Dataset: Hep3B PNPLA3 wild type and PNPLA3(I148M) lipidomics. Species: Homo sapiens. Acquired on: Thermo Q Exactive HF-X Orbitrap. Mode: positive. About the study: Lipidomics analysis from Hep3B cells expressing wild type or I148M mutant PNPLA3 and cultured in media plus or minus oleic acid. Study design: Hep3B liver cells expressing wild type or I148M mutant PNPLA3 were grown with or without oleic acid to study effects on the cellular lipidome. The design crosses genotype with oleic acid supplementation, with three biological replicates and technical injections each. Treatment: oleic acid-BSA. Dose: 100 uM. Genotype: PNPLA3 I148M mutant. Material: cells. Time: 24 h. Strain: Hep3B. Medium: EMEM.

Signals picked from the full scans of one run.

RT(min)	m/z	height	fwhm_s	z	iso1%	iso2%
11.10	1489.0980	2.3e6	6	-	-	-
11.10	768.5513	1.8e6	6	-	-	-
11.13	738.3812	6.0e6	6	-	-	-
11.13	726.7962	6.0e6	12	-	-	-
11.13	727.7867	2.6e6	15	-	-	-
11.13	739.3947	2.5e6	14	-	-	-
11.13	1486.0807	1.9e6	9	1	79	-
11.13	776.2106	1.4e6	6	-	-	-
11.14	854.5745	5.6e6	6	1	53	-
11.14	214.3656	4.0e6	29	-	-	-
11.14	732.9173	3.4e6	8	1	49	-
11.14	732.4315	3.2e6	12	-	-	-
11.14	1513.0958	2.2e6	4	-	-	-
11.14	550.4910	2.0e6	10	-	-	-
11.14	734.5194	1.7e6	5	-	-	-
11.14	733.1769	1.5e6	10	-	-	-
11.16	732.6523	4.6e6	17	-	-	-
11.16	805.5540	2.6e6	10	-	-	-
11.16	1569.0906	1.9e6	7	-	-	-
11.17	1422.0512	3.7e6	9	1	85	-
11.19	732.4927	6.3e6	20	-	-	-
11.19	549.4873	3.3e6	11	-	-	-
11.19	1448.0685	2.5e6	15	1	91	-
11.20	1590.1466	3.1e6	10	1	100	64
11.20	737.5162	2.5e6	11	-	-	-
11.20	1570.0929	1.6e6	10	-	-	-
11.22	862.5581	5.2e6	9	-	-	-
11.22	781.5547	5.1e6	19	-	-	-
11.22	830.5679	3.9e6	10	1	58	-
11.22	339.2890	1.0e6	13	-	-	-
11.23	1595.1107	5.9e6	8	1	84	48
11.23	1616.1620	2.8e6	10	1	107	-
11.23	202.1425	1.3e6	8	-	-	-
11.24	736.5117	5.2e6	12	-	-	-
11.24	758.4192	2.1e6	9	-	-	-
11.24	202.1472	1.3e6	9	-	-	-
11.26	758.5043	7.9e6	20	-	-	-
11.26	1621.1246	6.0e6	6	1	115	51
11.26	1594.1051	3.1e6	7	-	-	-
11.26	758.9480	2.5e6	8	-	-	-
